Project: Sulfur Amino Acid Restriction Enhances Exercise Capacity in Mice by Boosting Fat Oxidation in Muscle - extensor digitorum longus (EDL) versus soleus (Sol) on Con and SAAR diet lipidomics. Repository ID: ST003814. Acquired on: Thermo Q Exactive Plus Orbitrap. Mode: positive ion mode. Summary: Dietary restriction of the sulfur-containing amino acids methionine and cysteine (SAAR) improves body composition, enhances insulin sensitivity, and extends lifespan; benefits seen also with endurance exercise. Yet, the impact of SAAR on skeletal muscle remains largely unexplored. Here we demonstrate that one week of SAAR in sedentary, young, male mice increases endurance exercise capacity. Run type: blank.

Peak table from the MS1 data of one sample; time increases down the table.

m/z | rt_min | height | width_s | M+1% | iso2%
463.217 | 6.17 | 9.2e4 | 41 | - | -
383.167 | 6.17 | 8.4e4 | 18 | - | -
483.256 | 6.17 | 7.5e4 | 43 | - | -
506.259 | 6.17 | 7.0e4 | 30 | - | -
344.243 | 6.17 | 5.9e4 | 42 | - | -
409.219 | 6.17 | 5.6e4 | 54 | - | -
520.275 | 6.17 | 5.5e4 | 45 | - | -
428.264 | 6.17 | 5.5e4 | 58 | - | -
638.302 | 6.17 | 5.2e4 | 26 | - | -
423.198 | 6.17 | 4.9e4 | 41 | - | -
495.256 | 6.17 | 4.4e4 | 22 | - | -
511.251 | 6.17 | 4.2e4 | 44 | - | -
513.267 | 6.17 | 4.0e4 | 33 | - | -
457.241 | 6.17 | 3.9e4 | 38 | - | -
526.286 | 6.20 | 1.1e5 | 21 | - | -
549.254 | 6.20 | 6.8e4 | 33 | - | -
313.198 | 6.20 | 5.5e4 | 6 | - | -
438.269 | 6.20 | 5.1e4 | 28 | - | -
578.418 | 6.20 | 4.5e4 | 9 | - | -
437.214 | 6.20 | 3.9e4 | 38 | - | -
358.177 | 6.22 | 7.2e4 | 57 | - | -
582.348 | 6.22 | 7.2e4 | 25 | - | -
508.275 | 6.25 | 1.8e5 | 48 | - | -
367.172 | 6.25 | 1.6e5 | 25 | - | -
376.232 | 6.25 | 1.3e5 | 75 | - | -
554.317 | 6.25 | 6.7e4 | 15 | - | -
466.301 | 6.25 | 6.1e4 | 37 | - | -
638.338 | 6.25 | 5.2e4 | 31 | - | -
531.241 | 6.25 | 4.4e4 | 10 | - | -
339.216 | 6.25 | 4.2e4 | 15 | - | -
539.282 | 6.25 | 4.2e4 | 22 | - | -
478.300 | 6.27 | 1.9e5 | 67 | - | -
724.338 | 6.27 | 1.5e5 | 24 | 38 | -
553.894 | 6.27 | 8.8e4 | 33 | - | -
556.405 | 6.27 | 6.1e4 | 39 | - | -
381.226 | 6.27 | 3.6e4 | 12 | - | -
506.296 | 6.30 | 1.8e5 | 75 | - | -
441.209 | 6.30 | 1.7e5 | 30 | - | -
666.369 | 6.30 | 1.5e5 | 36 | - | -
436.233 | 6.30 | 1.2e5 | 28 | - | -
490.264 | 6.30 | 1.0e5 | 72 | - | -
341.232 | 6.30 | 6.4e4 | 9 | - | -
610.343 | 6.30 | 6.0e4 | 28 | - | -
408.259 | 6.30 | 6.0e4 | 51 | - | -
460.254 | 6.30 | 5.7e4 | 51 | - | -
521.315 | 6.30 | 4.0e4 | 30 | - | -
636.359 | 6.32 | 1.9e5 | 48 | 29 | -
648.358 | 6.32 | 1.8e5 | 53 | 31 | -
478.264 | 6.32 | 1.8e5 | 36 | - | -
690.405 | 6.32 | 1.3e5 | 79 | 40 | -
534.290 | 6.32 | 8.8e4 | 56 | - | -
552.338 | 6.32 | 7.8e4 | 57 | - | -
383.204 | 6.32 | 5.7e4 | 57 | - | -
463.309 | 6.32 | 5.4e4 | 34 | - | -
455.225 | 6.32 | 5.2e4 | 53 | - | -
384.274 | 6.32 | 4.8e4 | 39 | - | -
609.368 | 6.32 | 4.6e4 | 15 | - | -
735.435 | 6.32 | 4.6e4 | 12 | - | -
822.484 | 6.32 | 4.1e4 | 18 | - | -
500.321 | 6.35 | 1.8e5 | 83 | 23 | -
646.379 | 6.35 | 1.7e5 | 61 | 30 | -
736.411 | 6.35 | 1.6e5 | 40 | 46 | -
602.353 | 6.35 | 1.5e5 | 56 | - | -
558.327 | 6.35 | 1.4e5 | 47 | - | -
494.296 | 6.35 | 1.2e5 | 75 | - | -
360.237 | 6.35 | 1.0e5 | 101 | - | -
580.369 | 6.35 | 1.0e5 | 64 | - | -
474.269 | 6.35 | 9.1e4 | 85 | - | -
524.306 | 6.35 | 9.0e4 | 34 | - | -
436.289 | 6.35 | 8.6e4 | 76 | - | -
430.243 | 6.35 | 7.1e4 | 56 | - | -
563.413 | 6.35 | 5.7e4 | 10 | - | -
447.314 | 6.35 | 4.9e4 | 12 | - | -
404.300 | 6.35 | 4.5e4 | 38 | - | -
519.387 | 6.35 | 4.5e4 | 10 | - | -
450.269 | 6.37 | 1.7e5 | 64 | - | -
430.279 | 6.37 | 1.7e5 | 99 | - | -
560.342 | 6.37 | 1.6e5 | 80 | - | -
486.306 | 6.37 | 1.3e5 | 71 | - | -
536.342 | 6.37 | 1.2e5 | 78 | - | -
694.363 | 6.37 | 9.2e4 | 56 | - | -
515.246 | 6.37 | 8.4e4 | 25 | - | -
572.342 | 6.37 | 8.3e4 | 75 | - | -
477.325 | 6.37 | 8.0e4 | 69 | - | -
378.248 | 6.37 | 7.8e4 | 42 | - | -
635.290 | 6.37 | 7.3e4 | 30 | - | -
390.284 | 6.37 | 6.0e4 | 61 | - | -
560.306 | 6.37 | 5.3e4 | 47 | - | -
358.258 | 6.37 | 5.1e4 | 51 | - | -
491.341 | 6.37 | 5.1e4 | 63 | - | -
279.195 | 6.37 | 4.7e4 | 9 | - | -
702.441 | 6.37 | 4.3e4 | 7 | - | -
566.353 | 6.40 | 1.7e5 | 25 | - | -
546.327 | 6.40 | 1.6e5 | 80 | - | -
580.332 | 6.40 | 1.0e5 | 67 | - | -
475.309 | 6.40 | 7.1e4 | 71 | - | -
311.269 | 6.40 | 6.7e4 | 30 | - | -
580.296 | 6.40 | 5.8e4 | 37 | - | -
439.230 | 6.40 | 5.0e4 | 53 | - | -
538.322 | 6.42 | 1.5e5 | 24 | - | -
608.364 | 6.42 | 1.5e5 | 68 | - | -
472.290 | 6.42 | 1.2e5 | 80 | - | -
420.295 | 6.42 | 9.1e4 | 114 | - | -
456.295 | 6.42 | 8.4e4 | 101 | - | -
666.405 | 6.42 | 8.0e4 | 63 | - | -
576.301 | 6.42 | 5.8e4 | 46 | - | -
282.203 | 6.42 | 4.7e4 | 19 | - | -
425.252 | 6.42 | 4.5e4 | 7 | - | -
490.337 | 6.45 | 2.0e5 | 102 | - | -
564.337 | 6.45 | 1.8e5 | 62 | 26 | -
402.284 | 6.45 | 1.7e5 | 68 | - | -
406.279 | 6.45 | 1.4e5 | 56 | - | -
428.300 | 6.45 | 1.3e5 | 78 | - | -
514.301 | 6.45 | 1.2e5 | 47 | - | -
614.446 | 6.45 | 1.1e5 | 51 | - | -
530.296 | 6.45 | 1.1e5 | 46 | - | -
386.289 | 6.45 | 7.2e4 | 75 | - | -
398.289 | 6.45 | 6.7e4 | 58 | - | -
544.311 | 6.45 | 6.6e4 | 60 | - | -
570.421 | 6.45 | 6.3e4 | 6 | - | -
555.277 | 6.45 | 6.1e4 | 65 | - | -
497.235 | 6.45 | 5.7e4 | 55 | - | -
718.400 | 6.45 | 5.2e4 | 9 | - | -
592.433 | 6.45 | 5.1e4 | 6 | - | -
416.300 | 6.47 | 1.4e5 | 86 | - | -
838.442 | 6.47 | 1.4e5 | 22 | 46 | -
502.301 | 6.47 | 1.3e5 | 76 | - | -
434.310 | 6.47 | 1.2e5 | 52 | - | -
392.263 | 6.47 | 1.2e5 | 41 | - | -
808.432 | 6.47 | 1.1e5 | 22 | - | -
499.251 | 6.47 | 9.8e4 | 25 | - | -
448.326 | 6.47 | 7.4e4 | 72 | - | -
552.301 | 6.47 | 7.3e4 | 34 | - | -
779.380 | 6.47 | 6.9e4 | 22 | - | -
250.177 | 6.47 | 6.9e4 | 33 | - | -
369.226 | 6.47 | 6.6e4 | 46 | - | -
385.221 | 6.47 | 5.7e4 | 24 | - | -
348.238 | 6.47 | 5.4e4 | 48 | - | -
743.308 | 6.50 | 1.9e5 | 19 | 33 | -
564.374 | 6.50 | 1.5e5 | 70 | - | -
364.232 | 6.50 | 1.5e5 | 25 | - | -
620.363 | 6.50 | 1.4e5 | 75 | - | -
476.249 | 6.50 | 1.1e5 | 30 | - | -
404.242 | 6.50 | 8.3e4 | 30 | - | -
470.274 | 6.50 | 8.3e4 | 42 | - | -
694.436 | 6.50 | 7.0e4 | 35 | - | -
575.362 | 6.50 | 5.8e4 | 39 | - | -
682.400 | 6.50 | 4.7e4 | 15 | - | -
412.305 | 6.50 | 4.5e4 | 45 | - | -
376.269 | 6.50 | 4.5e4 | 59 | - | -
766.384 | 6.52 | 2.0e5 | 18 | 32 | -
539.209 | 6.52 | 1.3e5 | 25 | - | -
255.159 | 6.52 | 1.2e5 | 13 | - | -
820.431 | 6.52 | 1.0e5 | 27 | - | -
442.279 | 6.52 | 7.5e4 | 69 | - | -
596.364 | 6.52 | 6.3e4 | 42 | - | -
619.388 | 6.52 | 5.5e4 | 12 | - | -
441.247 | 6.52 | 5.0e4 | 52 | - | -
454.315 | 6.52 | 4.7e4 | 9 | - | -
266.284 | 6.54 | 1.7e5 | 19 | - | -
518.296 | 6.54 | 1.4e5 | 70 | - | -
824.390 | 6.54 | 9.8e4 | 24 | - | -
666.332 | 6.54 | 9.3e4 | 28 | - | -
624.395 | 6.54 | 6.6e4 | 31 | - | -
351.216 | 6.54 | 5.4e4 | 31 | - | -
539.282 | 6.54 | 5.3e4 | 10 | - | -
546.291 | 6.54 | 5.2e4 | 46 | - | -
279.159 | 6.54 | 5.0e4 | 15 | - | -
383.242 | 6.54 | 4.8e4 | 13 | - | -
446.310 | 6.57 | 2.0e5 | 92 | - | -
590.353 | 6.57 | 1.9e5 | 81 | - | -
520.347 | 6.57 | 1.4e5 | 92 | - | -
388.269 | 6.57 | 1.3e5 | 102 | - | -
414.284 | 6.57 | 1.2e5 | 84 | - | -
464.321 | 6.57 | 1.1e5 | 52 | - | -
616.368 | 6.57 | 9.5e4 | 65 | - | -
478.337 | 6.57 | 6.1e4 | 62 | - | -
480.316 | 6.57 | 6.0e4 | 60 | - | -
526.337 | 6.57 | 5.8e4 | 27 | - | -
323.221 | 6.57 | 5.3e4 | 18 | - | -
576.337 | 6.59 | 1.5e5 | 75 | - | -
548.306 | 6.59 | 1.4e5 | 74 | - | -
604.405 | 6.59 | 1.3e5 | 72 | - | -
442.316 | 6.59 | 1.3e5 | 80 | - | -
618.348 | 6.59 | 1.2e5 | 58 | - | -
704.385 | 6.59 | 1.1e5 | 44 | - | -
412.188 | 6.59 | 9.6e4 | 36 | - | -
536.260 | 6.59 | 9.5e4 | 34 | - | -
572.400 | 6.59 | 8.8e4 | 43 | - | -
588.337 | 6.59 | 8.7e4 | 72 | - | -
608.400 | 6.59 | 8.4e4 | 43 | - | -
708.415 | 6.59 | 8.4e4 | 60 | - | -
549.346 | 6.59 | 7.8e4 | 75 | - | -
484.347 | 6.59 | 6.8e4 | 27 | - | -
494.259 | 6.59 | 6.1e4 | 16 | - | -
662.337 | 6.59 | 5.7e4 | 10 | - | -
534.363 | 6.62 | 1.9e5 | 78 | - | -
548.379 | 6.62 | 1.2e5 | 89 | - | -
578.317 | 6.62 | 1.0e5 | 59 | - | -
664.426 | 6.62 | 9.6e4 | 69 | - | -
